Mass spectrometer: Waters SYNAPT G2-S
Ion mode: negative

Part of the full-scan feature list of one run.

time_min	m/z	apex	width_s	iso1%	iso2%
6.45	233.077	2.0e3	42	-	-
6.54	385.164	6.5e4	17	18	79
6.54	373.145	2.4e4	36	-	-
6.54	429.170	1.4e4	17	-	-
6.54	624.328	8.9e3	13	-	-
6.54	225.112	8.5e3	17	-	-
6.54	474.169	5.8e3	24	-	-
6.54	427.155	3.8e3	25	-	-
6.54	417.171	3.5e3	22	-	-
6.54	463.248	3.5e3	24	-	-
6.54	247.095	2.4e3	17	-	-
6.54	157.013	2.3e3	17	-	-
6.54	530.261	1.9e3	41	-	-
6.60	479.221	4.1e5	17	23	-
6.60	343.136	3.7e5	17	14	-
6.60	327.141	3.4e5	13	-	-
6.60	389.176	1.1e5	17	17	-
6.60	175.024	7.2e4	20	6	-
6.60	640.322	6.5e4	25	-	-
6.60	113.024	6.0e4	20	5	-
6.60	167.107	4.4e4	17	-	-
6.60	525.262	3.7e4	17	31	-
6.60	411.121	3.7e4	17	-	-
6.60	411.196	2.4e4	25	22	-
6.60	505.257	1.2e4	25	-	-
6.60	443.186	1.1e4	17	-	-
6.60	673.292	1.0e4	25	-	-
6.60	231.049	8.4e3	20	-	-
6.60	413.175	8.1e3	34	31	-
6.60	488.054	4.4e3	12	-	-
6.60	459.198	4.0e3	13	-	-
6.60	103.004	3.4e3	17	-	-
6.60	313.162	2.4e3	29	-	-
6.60	531.271	2.0e3	34	-	-
6.60	423.160	1.9e3	32	-	-
6.68	463.226	3.0e4	20	-	-
6.68	429.206	2.5e4	16	21	-
6.68	331.136	1.6e4	12	-	-
6.68	215.127	7.9e3	16	-	-
6.68	300.124	7.6e3	16	-	-
6.68	507.214	3.4e3	20	-	-
6.68	483.178	3.2e3	16	-	-
6.68	419.185	2.1e3	37	-	-
6.74	329.157	1.4e5	25	15	-
6.74	461.214	5.3e4	17	-	-
6.74	427.190	5.0e4	20	-	-
6.74	415.191	3.8e4	20	20	-
6.74	526.239	3.0e4	16	33	-
6.74	305.157	2.4e4	16	-	-
6.74	227.127	1.4e4	17	-	-
6.74	319.136	9.5e3	29	-	-
6.74	397.142	9.0e3	29	-	-
6.74	527.276	7.9e3	20	-	-
6.74	532.303	7.1e3	25	-	-
6.74	437.173	5.5e3	17	21	-
6.74	441.170	4.0e3	17	-	-
6.74	462.278	3.2e3	20	-	-
6.74	162.022	2.2e3	41	-	-
6.74	237.110	2.2e3	24	-	-
6.79	435.216	7.4e4	16	-	-
6.79	481.199	6.0e4	16	-	-
6.79	457.200	1.2e4	24	21	-
6.79	271.152	8.1e3	16	-	-
6.79	405.207	5.1e3	20	-	-
6.79	414.214	4.1e3	24	-	-
6.79	483.211	4.0e3	16	-	-
6.79	267.157	3.5e3	25	-	-
6.79	515.276	3.4e3	37	26	-
6.79	391.227	3.0e3	17	-	-
6.79	441.133	2.6e3	42	-	-
6.88	331.172	7.1e5	13	-	-
6.88	509.266	6.8e4	17	27	-
6.88	565.291	2.8e4	17	-	-
6.88	469.219	2.3e4	13	-	-
6.88	302.140	5.6e3	25	-	-
6.88	577.252	5.1e3	22	-	-
6.88	232.058	3.4e3	29	33	-
6.88	339.177	2.7e3	13	-	-
6.88	507.251	2.6e3	24	-	-
6.88	445.200	2.6e3	24	-	-
6.88	333.151	2.6e3	13	-	-
6.88	239.126	2.2e3	17	-	-
6.93	463.226	8.9e4	17	24	-
6.93	567.307	5.7e4	17	29	-
6.93	429.170	4.6e4	17	20	-
6.93	467.257	3.9e4	20	-	-
6.93	317.157	2.7e4	13	-	-
6.93	367.153	1.9e4	20	-	-
6.93	367.135	1.9e4	13	-	-
6.93	495.215	1.6e4	17	-	-
6.93	624.327	8.1e3	25	-	-
6.93	431.221	7.0e3	22	27	-
6.93	531.211	6.6e3	20	-	-
6.93	459.215	5.4e3	37	29	-
6.93	401.212	5.0e3	17	-	-
6.93	397.181	4.1e3	20	-	-
6.93	446.284	3.5e3	20	-	-
6.93	535.243	3.2e3	25	-	-
6.93	641.342	2.4e3	17	-	-
6.93	471.215	1.9e3	69	-	-
